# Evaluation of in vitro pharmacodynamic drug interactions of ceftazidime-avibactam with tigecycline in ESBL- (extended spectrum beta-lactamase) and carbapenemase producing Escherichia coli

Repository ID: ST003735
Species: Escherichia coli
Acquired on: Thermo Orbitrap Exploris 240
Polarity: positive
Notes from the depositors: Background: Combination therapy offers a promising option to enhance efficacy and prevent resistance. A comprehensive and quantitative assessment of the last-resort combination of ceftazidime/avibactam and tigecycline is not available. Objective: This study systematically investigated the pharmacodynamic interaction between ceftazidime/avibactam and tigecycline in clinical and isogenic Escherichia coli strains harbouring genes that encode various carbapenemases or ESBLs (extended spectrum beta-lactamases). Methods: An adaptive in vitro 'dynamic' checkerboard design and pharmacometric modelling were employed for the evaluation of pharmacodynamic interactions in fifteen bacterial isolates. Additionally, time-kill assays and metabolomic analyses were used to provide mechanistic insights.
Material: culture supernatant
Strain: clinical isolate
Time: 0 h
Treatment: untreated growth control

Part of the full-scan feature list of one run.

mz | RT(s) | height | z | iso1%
574.4168 | 151 | 1.9e6 | 1 | 28
231.1750 | 151 | 1.9e6 | - | -
331.2416 | 151 | 1.7e6 | - | -
118.1224 | 151 | 1.4e6 | - | -
445.3015 | 151 | 9.0e5 | 1 | 25
641.4221 | 151 | 8.8e5 | - | -
397.2441 | 151 | 7.0e5 | - | -
89.0418 | 151 | 5.7e5 | - | -
231.1581 | 152 | 6.9e5 | - | -
558.3854 | 152 | 1.9e6 | 1 | 32
461.2730 | 152 | 1.8e6 | 1 | 24
392.1924 | 152 | 1.4e6 | 1 | 24
580.3818 | 152 | 8.1e5 | - | -
435.2575 | 152 | 7.4e5 | - | -
245.1357 | 152 | 6.5e5 | - | -
590.3541 | 152 | 6.4e5 | - | -
715.4225 | 153 | 1.0e6 | - | -
477.2469 | 153 | 8.6e5 | - | -
258.1444 | 153 | 8.1e5 | - | -
268.1290 | 154 | 2.9e6 | 1 | 18
227.1389 | 155 | 3.1e6 | - | -
740.4904 | 155 | 2.3e6 | 1 | 41
468.2446 | 155 | 9.6e5 | - | -
441.2978 | 156 | 2.3e6 | 1 | 14
120.0806 | 156 | 1.4e6 | - | -
228.1706 | 157 | 1.8e6 | 1 | 20
328.2080 | 157 | 1.1e6 | - | -
94.0650 | 157 | 7.0e5 | - | -
288.0975 | 157 | 6.0e5 | - | -
766.5059 | 158 | 2.7e6 | 1 | 40
183.1126 | 158 | 1.7e6 | - | -
251.1411 | 158 | 1.7e6 | - | -
306.1082 | 158 | 1.3e6 | - | -
87.0996 | 158 | 9.5e5 | - | -
578.3655 | 159 | 3.6e6 | 1 | 32
259.1108 | 159 | 6.9e5 | - | -
570.3487 | 159 | 6.4e5 | - | -
186.1024 | 159 | 6.3e5 | - | -
328.2355 | 160 | 1.7e6 | - | -
253.1572 | 160 | 1.6e6 | - | -
644.4413 | 160 | 1.1e6 | - | -
366.1786 | 160 | 1.1e6 | - | -
251.1384 | 160 | 1.0e6 | - | -
613.3430 | 160 | 8.7e5 | - | -
498.3279 | 160 | 8.4e5 | - | -
293.1129 | 161 | 3.4e6 | 1 | 15
287.1598 | 161 | 2.1e6 | - | -
328.2098 | 161 | 1.8e6 | - | -
457.2288 | 162 | 2.4e6 | 1 | 22
385.2807 | 162 | 9.8e5 | 1 | 35
653.3858 | 162 | 6.3e5 | - | -
229.1182 | 163 | 5.9e6 | 1 | 13
643.4378 | 163 | 3.0e6 | - | -
556.3697 | 163 | 2.6e6 | 1 | 33
329.2200 | 163 | 2.3e6 | - | -
231.1623 | 163 | 1.4e6 | - | -
169.1334 | 163 | 1.0e6 | - | -
530.3178 | 163 | 6.5e5 | - | -
121.0759 | 163 | 6.4e5 | - | -
300.1551 | 164 | 1.8e6 | 1 | 14
659.4324 | 164 | 7.7e5 | - | -
254.1172 | 164 | 9.4e5 | - | -
403.1528 | 164 | 9.1e5 | 1 | 23
87.0996 | 164 | 6.0e5 | - | -
70.0638 | 165 | 2.3e6 | - | -
328.2394 | 165 | 6.3e5 | - | -
180.1494 | 165 | 6.0e5 | - | -
326.1789 | 165 | 5.9e5 | - | -
166.0721 | 166 | 1.3e6 | - | -
521.2233 | 166 | 1.0e6 | - | -
696.3799 | 166 | 7.5e5 | - | -
231.1799 | 166 | 6.1e5 | - | -
61.0395 | 167 | 8.2e5 | - | -
163.1228 | 167 | 6.3e5 | - | -
604.3333 | 167 | 6.2e5 | 1 | 46
360.1953 | 168 | 4.8e6 | 1 | 23
245.1494 | 168 | 1.4e6 | - | -
280.1672 | 168 | 8.7e5 | - | -
390.2496 | 168 | 5.8e5 | - | -
72.0807 | 169 | 4.2e6 | - | -
326.1707 | 169 | 1.5e6 | - | -
539.3181 | 169 | 1.3e6 | 1 | 34
578.3180 | 169 | 9.3e5 | - | -
594.3853 | 169 | 8.5e5 | 1 | 30
687.4094 | 169 | 6.4e5 | 1 | 45
252.1474 | 170 | 3.2e6 | - | -
325.1754 | 170 | 2.5e6 | - | -
120.0806 | 170 | 1.8e6 | - | -
251.1586 | 170 | 1.8e6 | - | -
647.3277 | 170 | 1.4e6 | - | -
749.4066 | 170 | 1.2e6 | 1 | 47
562.3341 | 170 | 7.0e5 | - | -
576.3132 | 170 | 5.9e5 | - | -
554.3177 | 170 | 5.8e5 | - | -
124.0391 | 171 | 1.1e6 | - | -
619.3074 | 171 | 7.6e5 | 1 | 39
427.3024 | 171 | 7.1e5 | - | -
90.0548 | 172 | 3.4e6 | - | -
558.3277 | 172 | 1.9e6 | 1 | 38
721.3867 | 172 | 1.6e6 | - | -
197.1284 | 172 | 1.2e6 | - | -
288.0976 | 172 | 8.6e5 | - | -
166.0861 | 173 | 5.9e6 | - | -
306.1082 | 173 | 2.0e6 | 1 | 27
156.1130 | 174 | 1.2e6 | - | -
272.1391 | 174 | 7.9e5 | - | -
183.1490 | 174 | 7.3e5 | - | -
554.2813 | 174 | 5.8e5 | - | -
247.1188 | 175 | 1.6e6 | 1 | 20
566.3656 | 175 | 9.7e5 | 1 | 35
265.1441 | 175 | 6.9e5 | - | -
164.0705 | 175 | 6.7e5 | - | -
722.3900 | 176 | 7.1e5 | - | -
658.3924 | 176 | 6.1e5 | - | -
251.1431 | 177 | 1.8e6 | - | -
408.2489 | 177 | 7.0e6 | 1 | 22
701.4071 | 177 | 1.2e6 | 1 | 45
741.4282 | 177 | 9.5e5 | 1 | 41
721.4483 | 177 | 9.2e5 | 1 | 37
261.0901 | 178 | 3.4e6 | 1 | 12
644.3757 | 178 | 2.1e6 | 1 | 44
245.1283 | 178 | 9.1e5 | - | -
266.1516 | 178 | 7.0e5 | - | -
388.2075 | 178 | 6.1e5 | - | -
104.1068 | 179 | 7.2e6 | - | -
240.1017 | 179 | 6.5e6 | 1 | 18
350.2072 | 179 | 5.7e6 | 1 | 23
580.3700 | 179 | 1.2e6 | 1 | 28
699.3910 | 179 | 8.6e5 | - | -
187.1075 | 179 | 6.9e5 | - | -
206.1174 | 179 | 6.8e5 | - | -
622.3800 | 180 | 2.3e6 | 1 | 36
85.0759 | 180 | 1.6e6 | - | -
378.2132 | 180 | 1.0e6 | - | -
658.3793 | 180 | 9.9e5 | 1 | 36
209.1283 | 180 | 8.9e5 | 1 | 23
362.2107 | 180 | 8.9e5 | - | -
235.1439 | 180 | 8.2e5 | - | -
521.1728 | 180 | 7.9e5 | - | -
219.1490 | 180 | 7.2e5 | - | -
416.2152 | 180 | 6.5e5 | - | -
120.0806 | 181 | 3.8e6 | - | -
445.3017 | 181 | 2.5e6 | 1 | 22
735.3911 | 181 | 9.7e5 | 1 | 42
607.3803 | 181 | 8.9e5 | 1 | 37
624.3962 | 181 | 8.0e5 | 1 | 45
513.2675 | 182 | 8.2e5 | 1 | 35
285.1343 | 184 | 3.8e6 | 1 | 19
525.2701 | 184 | 2.7e6 | 1 | 35
231.1622 | 184 | 1.5e6 | - | -
229.1468 | 184 | 1.4e6 | - | -
385.2807 | 184 | 8.6e5 | - | -
133.0316 | 184 | 7.3e5 | - | -
189.1021 | 184 | 6.9e5 | - | -
556.3332 | 185 | 1.1e6 | - | -
319.2053 | 185 | 6.8e5 | - | -
396.1949 | 186 | 1.6e6 | - | -
104.0527 | 186 | 7.6e5 | - | -
229.1619 | 187 | 1.5e6 | - | -
287.1711 | 188 | 4.0e6 | 1 | 18
227.1252 | 188 | 6.8e5 | - | -
174.1235 | 188 | 6.1e5 | - | -
415.2548 | 189 | 2.0e6 | - | -
420.1795 | 189 | 6.4e5 | - | -
314.2071 | 190 | 7.4e6 | 1 | 16
357.1653 | 190 | 1.7e6 | 1 | 15
441.2817 | 190 | 5.7e5 | - | -
342.2132 | 191 | 1.5e6 | 1 | 19
429.2816 | 191 | 1.3e6 | 1 | 23
286.1759 | 191 | 9.9e5 | 1 | 19
273.1442 | 191 | 5.7e5 | - | -
229.1474 | 192 | 1.7e6 | - | -
487.3121 | 192 | 1.1e6 | - | -
217.1367 | 192 | 5.8e5 | - | -
104.0527 | 193 | 1.4e6 | - | -
619.3440 | 193 | 1.0e6 | 1 | 41
90.0548 | 195 | 2.9e6 | - | -
229.1484 | 195 | 1.2e6 | - | -
313.1543 | 196 | 1.0e6 | - | -
185.1283 | 198 | 1.5e6 | - | -
305.1490 | 199 | 1.8e6 | 1 | 18
249.0901 | 199 | 1.7e6 | - | -
227.1752 | 199 | 1.0e6 | - | -
229.1643 | 199 | 6.5e5 | - | -
556.3697 | 200 | 3.1e6 | 1 | 29
346.2333 | 200 | 2.1e6 | 1 | 17
655.4381 | 200 | 8.2e5 | 1 | 36
641.4224 | 201 | 9.6e5 | - | -
479.2528 | 201 | 7.4e5 | - | -
229.1607 | 202 | 1.5e6 | - | -
417.2162 | 202 | 1.0e6 | - | -
643.4379 | 203 | 3.5e6 | 1 | 35
413.2755 | 203 | 3.2e6 | 1 | 22
459.2598 | 204 | 3.5e6 | - | -
584.3215 | 204 | 1.3e6 | 1 | 26
231.1544 | 204 | 6.9e5 | - | -
132.0654 | 205 | 2.8e6 | - | -
445.3016 | 205 | 1.5e6 | 1 | 21
653.4199 | 205 | 9.8e5 | 1 | 39
558.3855 | 205 | 5.7e5 | - | -
